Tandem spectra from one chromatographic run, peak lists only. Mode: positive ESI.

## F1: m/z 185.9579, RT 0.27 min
80.9468 8;
124.9347 8;
125.0209 8;
126.0271 9;
167.0192 6;
185.9576 100

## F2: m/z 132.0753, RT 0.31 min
86.0955 31;
87.0975 1;
90.0534 11;
114.0626 1;
132.0753 100

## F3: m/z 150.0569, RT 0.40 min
77.0046 3;
84.0436 2;
84.9594 2;
102.0524 3;
104.0508 32;
105.0569 3;
128.0122 2;
131.0331 2;
131.0537 2;
131.9280 3;
133.0318 57;
150.0574 100

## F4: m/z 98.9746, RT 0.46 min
97.9689 6;
98.9744 100;
99.0789 6

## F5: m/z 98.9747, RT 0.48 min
98.9743 100

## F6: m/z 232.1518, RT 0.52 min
85.0283 46;
98.9735 13;
132.9547 14;
140.0051 24;
142.9591 8;
144.0976 7;
144.9790 27;
154.0794 8;
173.0805 33;
173.9813 5;
186.0003 8;
186.0517 6;
187.0018 7;
188.9168 7;
190.9658 20;
191.9958 7;
192.9707 8;
197.0475 11;
208.0151 10;
208.9918 10;
209.0585 15;
214.9657 36;
216.1230 16;
217.0729 8;
217.1006 9;
226.8945 8;
232.1530 100

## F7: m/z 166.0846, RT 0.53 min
77.0352 3;
91.0399 4;
112.9863 4;
119.0524 5;
120.0802 100;
121.0597 2;
123.0419 16;
125.9804 7;
137.0355 3;
139.0766 3;
147.0440 6;
149.0321 6;
149.0622 3;
163.0533 4;
166.0856 49

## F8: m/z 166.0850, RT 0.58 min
93.0664 4;
102.9845 2;
120.0790 100;
121.0823 8;
123.0425 13;
125.9867 2;
131.0469 2;
149.0570 5;
166.0856 57

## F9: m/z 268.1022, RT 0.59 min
87.0453 11;
119.0339 13;
136.0597 100;
137.0465 22;
137.0654 12;
163.0669 15;
168.9201 9;
173.9928 10;
186.9755 8;
188.8932 12;
200.8443 5;
221.0004 9;
225.0249 11;
228.9984 8;
229.0750 8;
240.8721 6;
251.1504 8;
253.1629 8;
268.0995 87

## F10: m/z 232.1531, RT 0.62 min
85.0269 28;
86.0296 10;
98.9761 6;
130.9581 24;
133.0988 8;
142.9574 11;
143.0009 6;
144.9540 8;
144.9810 16;
149.9385 12;
154.9620 6;
156.1384 7;
158.0172 24;
158.9302 9;
162.9876 18;
168.9715 13;
173.0680 7;
173.0804 8;
173.9636 9;
180.9103 8;
189.9690 6;
190.9999 6;
191.0403 8;
204.9896 9;
206.9355 7;
208.9769 8;
210.9730 6;
232.1513 100

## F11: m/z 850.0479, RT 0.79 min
80.9439 4;
152.0540 5;
183.9457 4;
236.9459 4;
370.9659 4;
451.9460 5;
452.9550 4;
461.9960 4;
493.9719 4;
523.9285 5;
527.4659 4;
543.9589 7;
605.9791 4;
635.9474 4;
655.9680 5;
675.9745 10;
693.6957 5;
700.7935 5;
723.4499 4;
750.3637 6;
807.9120 12;
808.0012 100;
808.2296 5;
809.0120 10;
809.1025 4;
810.0095 7;
839.0046 4;
850.0396 43

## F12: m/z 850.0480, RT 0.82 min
136.0571 3;
175.9892 11;
215.9647 4;
216.9470 3;
231.9120 3;
248.2116 7;
266.8889 3;
277.9562 6;
285.0020 3;
306.0894 3;
315.9516 5;
319.9390 7;
359.9392 3;
432.8452 3;
523.9456 5;
600.8919 3;
655.9662 3;
658.5579 3;
675.9856 11;
693.9785 4;
732.1187 3;
753.9277 3;
786.6891 4;
807.6966 3;
807.9058 4;
807.9999 100;
808.9996 11;
850.0463 27

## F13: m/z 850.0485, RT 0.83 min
134.9997 4;
247.9329 7;
313.9431 5;
319.8973 6;
359.9366 5;
428.9741 5;
430.9846 5;
452.8590 5;
471.9552 7;
553.8812 5;
563.9709 7;
565.7335 4;
583.9612 5;
623.3133 5;
655.9671 4;
660.2567 4;
672.9248 7;
675.9763 6;
676.0018 7;
678.9502 6;
741.0366 6;
764.8306 5;
807.8583 4;
807.9095 5;
808.0023 100;
809.0154 22;
809.9926 8;
850.0414 52

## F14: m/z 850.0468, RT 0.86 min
188.0670 5;
212.9165 5;
248.9154 4;
250.0871 5;
256.9639 5;
300.9236 4;
316.8467 4;
317.9371 4;
320.9143 6;
326.8027 4;
382.8856 4;
401.9982 4;
441.3401 6;
441.8928 7;
442.8361 4;
471.9857 5;
500.9768 5;
533.9119 6;
563.9719 7;
564.9561 7;
584.9528 5;
635.9641 5;
675.9696 19;
739.6663 4;
803.1545 4;
808.0020 100;
808.9962 26;
850.0526 27

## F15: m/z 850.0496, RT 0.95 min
167.9349 5;
206.8790 5;
214.0757 4;
225.9312 4;
228.9082 5;
230.9255 4;
359.9420 6;
451.9563 8;
518.9464 4;
543.9510 4;
561.8224 4;
561.9380 5;
583.9746 6;
608.7777 4;
666.3206 5;
675.9725 9;
676.9857 6;
678.9625 5;
694.0117 4;
708.9282 5;
742.6124 5;
777.4356 4;
807.8983 6;
808.0016 100;
808.9038 5;
809.0054 15;
809.0764 4;
850.0485 40

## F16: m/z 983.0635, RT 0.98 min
175.9834 2;
298.9191 2;
460.8068 2;
498.4515 4;
666.0133 2;
677.9802 13;
726.5485 2;
789.9901 6;
807.9829 2;
812.8115 3;
869.2657 2;
921.4645 2;
922.0093 100;
923.0078 12;
924.0308 5

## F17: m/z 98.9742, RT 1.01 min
82.9005 4;
98.9742 100

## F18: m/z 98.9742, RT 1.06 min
98.9738 100

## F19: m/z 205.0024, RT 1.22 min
98.9744 100;
99.9785 15;
102.9685 9;
116.9865 65;
118.9833 11;
120.9801 9;
140.0041 12;
142.9539 10;
143.9932 8;
144.9754 16;
145.0070 18;
150.9649 25;
158.0090 11;
158.9944 37;
161.0338 11;
162.9910 10;
163.0166 39;
165.0070 11;
172.9507 7;
175.9730 7;
177.0048 62;
180.9939 19;
181.0298 12;
189.0028 16;
195.0151 68;
196.0193 12

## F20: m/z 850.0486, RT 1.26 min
143.9778 6;
165.0669 4;
166.0875 5;
171.0156 4;
185.9523 4;
319.9265 5;
391.9560 4;
488.9028 4;
543.9601 4;
563.9673 5;
584.9855 5;
593.9266 6;
643.9864 5;
645.6916 4;
675.0233 4;
675.9722 11;
676.9054 4;
691.3315 4;
712.0312 5;
742.3006 6;
755.9686 6;
790.9214 4;
808.0021 100;
808.1158 4;
809.0096 17;
809.0687 5;
812.4125 5;
850.0529 26

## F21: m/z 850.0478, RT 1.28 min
143.0535 4;
153.9863 6;
165.9442 4;
282.9714 6;
415.9551 6;
451.9708 7;
462.0204 7;
474.3997 5;
483.3334 6;
503.8940 5;
561.9839 4;
563.9575 8;
583.9685 4;
584.9800 5;
610.9195 5;
641.0136 7;
653.8751 6;
655.9761 10;
675.9856 16;
695.9818 6;
696.9903 4;
727.8942 5;
780.7436 5;
807.8942 11;
808.0031 100;
808.9853 18;
809.9423 5;
850.0400 56

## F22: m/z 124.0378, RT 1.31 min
96.0423 7;
124.0385 100

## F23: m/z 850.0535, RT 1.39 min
175.9883 5;
258.9576 4;
265.0206 4;
288.9251 3;
359.9461 6;
431.9531 6;
476.9425 3;
512.7858 3;
543.9510 5;
563.9680 5;
572.0129 5;
600.7854 3;
618.6093 6;
637.9686 4;
665.3885 4;
675.9767 15;
722.5330 4;
732.4766 4;
752.8026 5;
773.6758 4;
807.2746 4;
807.8958 6;
808.0004 100;
808.7741 4;
808.9976 21;
809.9158 4;
847.8632 5;
850.0471 34

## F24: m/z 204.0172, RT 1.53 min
84.9560 17;
98.9755 100;
101.9661 7;
102.9364 11;
116.9897 12;
131.0017 13;
132.9580 11;
139.9957 19;
158.9824 32;
161.0262 33;
163.0195 19;
163.1145 9;
163.9663 7;
174.9905 10;
176.9819 8;
177.0065 51;
178.9849 10;
180.9999 12;
181.0237 11;
181.9814 13;
184.9685 14;
194.7913 10;
195.0205 21;
197.9827 5

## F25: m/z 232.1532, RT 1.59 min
85.0269 19;
95.0112 6;
131.9759 6;
144.0987 4;
146.9117 8;
153.9743 10;
158.0071 7;
171.0797 8;
171.9648 8;
172.9711 6;
173.0769 5;
173.9584 16;
174.9720 14;
189.7903 6;
190.9583 8;
190.9821 17;
191.9704 17;
192.0440 13;
192.9612 6;
194.9069 4;
204.0125 10;
205.0366 6;
207.0114 6;
209.9917 13;
232.1513 100

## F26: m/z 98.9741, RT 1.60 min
97.9655 2;
98.9734 100

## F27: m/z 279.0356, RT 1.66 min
98.9739 38;
130.9959 11;
135.0962 13;
136.9300 9;
148.1857 4;
149.0096 10;
149.0243 10;
158.9953 100;
165.9232 10;
173.9837 12;
177.0075 87;
188.9849 11;
193.0721 9;
195.0148 29;
195.1386 11;
207.9814 7;
209.0285 8;
212.9579 9;
213.8691 6;
217.9978 9;
218.9439 9;
219.0177 22;
221.0329 7;
235.1689 9;
236.9546 6;
237.0280 27;
237.1161 11;
263.0374 9

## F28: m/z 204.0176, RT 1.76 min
84.9613 12;
98.9729 100;
112.9876 9;
116.9842 54;
119.0239 13;
121.9635 8;
128.9804 9;
129.0308 9;
132.9566 37;
140.0061 7;
142.9546 10;
144.9805 38;
156.9708 7;
157.0318 11;
158.0081 15;
158.9568 12;
158.9925 37;
161.0269 14;
163.0191 32;
172.9584 12;
175.9836 8;
176.0214 7;
177.0046 86;
177.9524 8;
180.9990 17;
181.0226 21;
195.0169 56;
204.0151 11

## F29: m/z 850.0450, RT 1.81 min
83.0211 11;
185.9466 6;
227.9016 7;
236.9599 8;
249.9035 6;
299.9307 15;
329.9301 8;
339.9495 7;
358.9816 13;
368.9514 8;
431.9431 13;
470.9448 6;
477.3667 7;
521.1572 6;
523.9495 9;
543.9204 9;
544.9578 7;
546.6837 7;
584.9839 7;
624.4539 6;
652.7594 7;
655.9687 7;
675.9637 18;
693.9797 8;
695.9892 8;
808.0006 100;
809.0126 28;
850.0435 46

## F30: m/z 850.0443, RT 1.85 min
218.9779 7;
237.9600 7;
246.9218 11;
255.9219 8;
314.9627 6;
319.9362 10;
321.9271 7;
333.7658 11;
333.9889 8;
359.9457 7;
431.9564 6;
460.9788 12;
471.9657 29;
491.8576 8;
543.9623 6;
563.8960 6;
563.9702 23;
564.9781 9;
574.6423 8;
583.9866 6;
635.9571 6;
645.2469 10;
675.9865 10;
724.8464 9;
781.7664 8;
807.9965 100;
809.0016 54;
850.0539 94

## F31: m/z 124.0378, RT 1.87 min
80.0495 25;
87.9428 4;
124.0381 100

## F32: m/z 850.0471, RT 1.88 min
158.0250 5;
164.9552 4;
183.9572 4;
227.9275 4;
232.9172 6;
317.9328 4;
381.0272 5;
422.2409 4;
426.0544 4;
462.9682 4;
471.9543 4;
508.3697 4;
616.8790 4;
651.4562 4;
664.2743 5;
675.9752 13;
681.9483 4;
693.9876 6;
695.9762 7;
698.4470 6;
708.5002 4;
746.0687 5;
753.7496 4;
791.6627 4;
806.6226 4;
808.0004 100;
808.9849 8;
850.0530 30

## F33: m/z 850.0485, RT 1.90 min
225.9274 9;
226.9973 7;
287.9222 7;
319.9306 5;
392.9290 6;
411.9393 7;
444.8111 6;
450.9404 6;
451.9500 6;
456.8799 6;
492.9894 9;
528.7280 6;
563.9656 11;
580.3252 11;
592.0405 13;
635.9791 7;
658.4081 6;
665.4177 12;
675.9710 26;
705.9743 6;
742.7319 6;
748.6857 6;
807.6710 11;
807.8235 7;
807.9081 14;
808.0055 100;
809.0083 20;
850.0369 39

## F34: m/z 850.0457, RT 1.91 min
113.0193 6;
166.9561 8;
175.9794 7;
205.0723 7;
208.0250 10;
228.9315 7;
236.9562 8;
250.9103 6;
284.9237 7;
340.3973 8;
341.9529 8;
436.4264 9;
468.8071 7;
471.9608 11;
518.7781 10;
543.9631 7;
583.7734 11;
602.7516 8;
675.8907 9;
675.9770 14;
694.0012 9;
695.9881 10;
726.3022 8;
756.9771 7;
799.3700 7;
807.9910 100;
809.0012 26;
850.0568 51

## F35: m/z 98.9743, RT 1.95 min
97.9675 2;
98.9539 1;
98.9747 100

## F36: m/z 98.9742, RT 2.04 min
76.9781 2;
98.9739 100

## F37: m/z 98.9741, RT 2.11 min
89.9413 2;
98.9744 100

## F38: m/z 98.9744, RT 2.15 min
98.9743 100

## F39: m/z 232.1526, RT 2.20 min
85.0280 44;
98.9598 5;
131.0011 8;
131.9306 4;
140.0018 4;
142.9572 12;
154.9549 5;
156.9381 4;
164.9820 6;
168.9357 7;
171.0084 8;
172.8313 7;
173.0814 24;
173.9575 6;
174.9609 10;
184.9885 11;
190.9575 7;
190.9821 6;
191.9632 9;
195.8979 6;
204.0215 9;
208.0228 8;
209.0610 8;
209.9252 9;
210.9719 8;
212.9956 6;
213.1485 7;
232.1512 100

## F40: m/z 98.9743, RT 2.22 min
98.9742 100

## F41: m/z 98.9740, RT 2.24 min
97.9432 3;
98.0730 3;
98.9749 100;
99.0531 2

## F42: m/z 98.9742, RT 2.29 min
97.9896 2;
98.0582 2;
98.9423 2;
98.9740 100

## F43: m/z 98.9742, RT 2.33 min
98.0294 2;
98.6387 2;
98.9745 100;
99.0197 2

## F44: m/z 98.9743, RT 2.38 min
97.9863 2;
98.0912 3;
98.9739 100

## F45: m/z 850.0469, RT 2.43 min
152.9789 7;
175.9917 8;
232.9490 9;
270.9300 8;
281.9474 6;
298.9710 9;
369.9810 9;
371.0731 9;
410.1039 7;
429.9098 10;
538.9199 8;
543.9720 10;
563.9765 9;
574.7045 6;
583.9637 13;
634.8625 7;
636.7503 8;
654.7865 6;
675.9763 13;
677.0173 7;
710.4282 7;
756.9629 7;
762.8499 6;
803.4273 9;
807.9959 100;
809.0068 34;
810.0110 6;
850.0371 13

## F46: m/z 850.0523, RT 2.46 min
175.0341 6;
215.9665 7;
237.9722 8;
254.9723 5;
267.0161 6;
315.1905 5;
328.9701 5;
342.9023 7;
464.8030 5;
543.9651 8;
564.9521 5;
578.9189 9;
629.8245 5;
632.1615 7;
632.2787 5;
643.3458 7;
653.8550 6;
675.9308 6;
675.9753 12;
676.0097 9;
676.9735 6;
677.9834 7;
692.3040 6;
759.0527 5;
807.8913 10;
807.9512 9;
807.9994 100;
808.9915 21

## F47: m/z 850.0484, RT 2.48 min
175.9850 5;
195.0945 8;
227.9304 6;
319.9301 7;
338.9437 5;
359.9472 5;
386.4649 6;
388.9804 6;
436.9249 5;
523.9443 5;
524.0040 5;
543.9550 13;
550.2584 7;
552.8080 5;
563.9634 10;
575.6258 5;
621.0350 6;
639.8120 6;
648.8282 6;
664.4979 9;
675.9742 12;
681.7430 6;
702.8523 6;
718.3026 5;
740.4775 7;
808.0080 100;
808.9987 13;
850.0504 35

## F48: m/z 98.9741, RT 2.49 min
80.9080 1;
98.9743 100

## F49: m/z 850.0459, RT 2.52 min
161.0290 4;
175.9860 8;
245.9079 5;
245.9348 10;
248.9260 5;
299.9336 5;
315.9493 4;
432.8881 4;
434.9007 4;
451.9519 4;
453.9271 5;
508.2643 3;
523.9467 3;
563.9628 5;
583.9600 7;
630.8733 4;
634.6229 4;
653.9897 4;
675.9833 14;
676.9870 3;
684.8989 7;
733.8292 6;
742.8461 5;
756.2375 3;
808.0038 100;
808.9977 13;
809.9990 4;
850.0499 33

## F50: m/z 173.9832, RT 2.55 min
87.0395 5;
98.9828 7;
100.9887 10;
104.9856 9;
111.9825 4;
115.0359 7;
116.9832 6;
130.9633 12;
130.9873 8;
131.9276 19;
132.0096 7;
132.9006 8;
132.9581 68;
133.9605 19;
134.0536 4;
140.9588 9;
142.9530 57;
146.9740 7;
148.9747 17;
150.0063 9;
150.9663 41;
155.9724 100;
156.9593 24;
157.0847 7;
158.0889 16;
160.0365 6;
173.9834 79

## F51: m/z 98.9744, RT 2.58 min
97.9684 3;
98.9536 2;
98.9739 100

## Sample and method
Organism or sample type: Mus musculus
MS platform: Bruker impact HD (Q-TOF)
Sample: time: embryonic day 15.5
Dataset: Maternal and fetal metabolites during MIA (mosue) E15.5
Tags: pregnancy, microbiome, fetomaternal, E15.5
